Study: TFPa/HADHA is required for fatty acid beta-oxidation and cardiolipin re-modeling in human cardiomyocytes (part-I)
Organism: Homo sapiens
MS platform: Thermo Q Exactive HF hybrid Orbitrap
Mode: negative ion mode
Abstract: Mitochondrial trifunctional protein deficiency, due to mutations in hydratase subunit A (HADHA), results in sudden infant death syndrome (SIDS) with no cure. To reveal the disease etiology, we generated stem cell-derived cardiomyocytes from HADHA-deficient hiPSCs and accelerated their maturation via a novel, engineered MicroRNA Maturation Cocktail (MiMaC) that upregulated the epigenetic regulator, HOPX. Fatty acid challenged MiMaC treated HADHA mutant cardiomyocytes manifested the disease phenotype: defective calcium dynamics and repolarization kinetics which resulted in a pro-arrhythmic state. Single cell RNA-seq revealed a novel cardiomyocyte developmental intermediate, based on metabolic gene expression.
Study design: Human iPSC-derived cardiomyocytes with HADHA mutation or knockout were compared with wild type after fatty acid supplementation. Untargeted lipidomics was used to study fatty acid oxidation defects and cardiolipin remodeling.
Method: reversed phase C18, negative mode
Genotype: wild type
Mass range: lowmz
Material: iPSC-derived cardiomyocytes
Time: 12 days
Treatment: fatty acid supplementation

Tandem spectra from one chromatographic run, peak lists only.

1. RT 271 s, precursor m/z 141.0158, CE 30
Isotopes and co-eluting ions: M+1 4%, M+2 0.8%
79.518   48;
91.279   52;
141.019   100

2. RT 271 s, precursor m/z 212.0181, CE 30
92.049   28;
134.027   5;
136.043   22;
141.000   30;
146.097   44;
148.112   100;
156.012   20

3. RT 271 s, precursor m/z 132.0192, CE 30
77.013   100;
91.029   23;
96.927   22;
132.020   27

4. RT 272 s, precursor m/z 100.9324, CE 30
99.925   78;
100.932   100;
100.967   1

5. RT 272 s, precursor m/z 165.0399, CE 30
121.028   4;
149.009   100;
165.040   28

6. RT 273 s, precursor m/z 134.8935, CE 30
78.046   1;
99.925   1;
134.894   100

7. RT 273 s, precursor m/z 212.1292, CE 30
92.049   30;
134.027   7;
136.043   23;
141.000   31;
146.097   47;
148.112   100;
156.012   18

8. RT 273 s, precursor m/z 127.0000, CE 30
79.991   100;
80.965   88;
86.044   97;
96.898   91;
104.003   80;
112.908   78;
114.066   94

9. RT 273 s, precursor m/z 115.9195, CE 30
77.925   10;
89.013   53;
99.925   11;
115.920   100

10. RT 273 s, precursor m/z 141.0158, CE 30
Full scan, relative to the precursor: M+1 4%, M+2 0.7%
113.955   46;
120.091   45;
141.019   100

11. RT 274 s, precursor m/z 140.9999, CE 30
79.074   100;
79.106   88

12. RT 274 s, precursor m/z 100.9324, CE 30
99.925   72;
100.932   100

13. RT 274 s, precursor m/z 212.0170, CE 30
92.049   29;
136.043   20;
141.000   31;
146.097   42;
148.112   100;
156.012   21

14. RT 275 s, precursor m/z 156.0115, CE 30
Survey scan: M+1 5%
78.972   1;
79.980   2;
92.049   41;
129.045   4;
156.012   100

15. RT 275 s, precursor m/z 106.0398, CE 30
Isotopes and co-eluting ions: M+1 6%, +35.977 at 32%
75.995   3;
82.476   3;
106.040   100

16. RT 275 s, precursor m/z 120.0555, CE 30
111.401   6;
115.970   6;
116.694   6;
120.056   100

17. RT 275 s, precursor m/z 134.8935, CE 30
99.925   2;
134.894   100

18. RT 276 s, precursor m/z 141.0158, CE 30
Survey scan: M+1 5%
95.163   57;
114.009   55;
120.245   50;
141.019   100

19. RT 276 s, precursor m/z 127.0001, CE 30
74.001   100;
106.150   91;
120.125   82

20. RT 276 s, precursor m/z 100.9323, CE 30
74.729   1;
91.588   1;
93.861   1;
100.932   100

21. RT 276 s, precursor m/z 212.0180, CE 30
92.049   32;
136.043   22;
141.001   33;
146.097   44;
148.112   100;
156.011   21

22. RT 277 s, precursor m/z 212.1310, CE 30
92.049   27;
136.043   19;
141.000   31;
146.097   49;
148.112   100;
156.012   21

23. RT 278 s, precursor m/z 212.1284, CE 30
92.049   29;
134.027   5;
136.043   21;
141.001   32;
146.097   40;
148.112   100;
156.012   23;
212.132   5

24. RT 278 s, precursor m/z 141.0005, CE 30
71.029   91;
113.144   85;
139.137   100

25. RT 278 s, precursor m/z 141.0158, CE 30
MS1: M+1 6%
141.019   100;
141.045   95

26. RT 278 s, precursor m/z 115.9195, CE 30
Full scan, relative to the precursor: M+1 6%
80.596   17;
81.215   15;
89.013   73;
94.747   14;
115.920   100

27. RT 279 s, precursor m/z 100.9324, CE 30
77.350   2;
94.853   1;
97.284   2;
100.932   100

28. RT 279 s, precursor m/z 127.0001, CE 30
73.411   93;
105.327   100;
110.141   90

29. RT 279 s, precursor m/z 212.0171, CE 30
92.049   28;
134.027   5;
136.043   24;
141.000   29;
146.097   45;
148.112   100;
156.011   19

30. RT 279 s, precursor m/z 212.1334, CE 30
92.049   27;
136.043   22;
141.001   32;
146.097   46;
148.112   100;
156.012   18;
212.135   8

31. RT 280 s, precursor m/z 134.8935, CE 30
99.925   1;
112.039   1;
134.894   100

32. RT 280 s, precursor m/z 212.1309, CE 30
92.049   28;
134.027   5;
136.043   22;
141.000   29;
146.096   44;
148.112   100;
156.012   20

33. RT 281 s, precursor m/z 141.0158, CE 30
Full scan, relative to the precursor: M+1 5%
100.051   48;
106.412   51;
141.020   100

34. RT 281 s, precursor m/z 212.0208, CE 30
92.049   27;
136.043   23;
141.000   28;
146.097   46;
148.112   100;
156.012   20

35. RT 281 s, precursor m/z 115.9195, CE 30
89.013   71;
99.924   18;
115.920   100

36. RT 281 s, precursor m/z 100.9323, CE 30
99.925   73;
100.932   100;
100.967   1

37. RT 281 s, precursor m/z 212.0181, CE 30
92.049   28;
134.027   6;
136.043   20;
141.001   30;
146.097   45;
148.112   100;
156.012   23

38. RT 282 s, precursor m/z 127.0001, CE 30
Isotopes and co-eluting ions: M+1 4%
126.904   100

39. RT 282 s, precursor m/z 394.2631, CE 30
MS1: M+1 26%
104.997   38;
119.923   38;
217.958   100;
385.360   50

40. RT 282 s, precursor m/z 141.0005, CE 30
80.938   80;
86.882   89;
114.008   100

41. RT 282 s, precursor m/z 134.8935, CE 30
99.924   2;
134.894   100

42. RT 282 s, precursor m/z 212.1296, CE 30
92.049   27;
136.043   21;
141.000   33;
146.096   43;
148.112   100;
156.012   20

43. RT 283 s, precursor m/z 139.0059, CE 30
96.959   100;
139.006   38

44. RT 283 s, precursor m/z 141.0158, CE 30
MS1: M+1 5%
98.954   100;
98.963   58;
141.020   80

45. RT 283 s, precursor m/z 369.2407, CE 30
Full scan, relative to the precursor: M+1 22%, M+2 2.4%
110.903   65;
304.236   100;
328.873   62

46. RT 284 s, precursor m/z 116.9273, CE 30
99.925   22;
116.927   100

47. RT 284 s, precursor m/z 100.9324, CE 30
99.925   61;
100.932   100;
100.953   1

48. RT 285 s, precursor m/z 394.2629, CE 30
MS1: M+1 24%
79.378   13;
80.249   13;
81.465   14;
99.744   15;
125.825   14;
175.219   15;
186.506   19;
214.854   100;
283.879   18

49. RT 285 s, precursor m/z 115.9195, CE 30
89.013   23;
99.924   27;
115.920   100

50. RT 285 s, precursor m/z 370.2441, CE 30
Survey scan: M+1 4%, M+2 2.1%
213.192   100;
238.072   37;
280.120   41

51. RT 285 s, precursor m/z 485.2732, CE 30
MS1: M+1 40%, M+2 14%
99.925   4;
100.932   27;
115.920   80;
116.927   100;
485.274   25
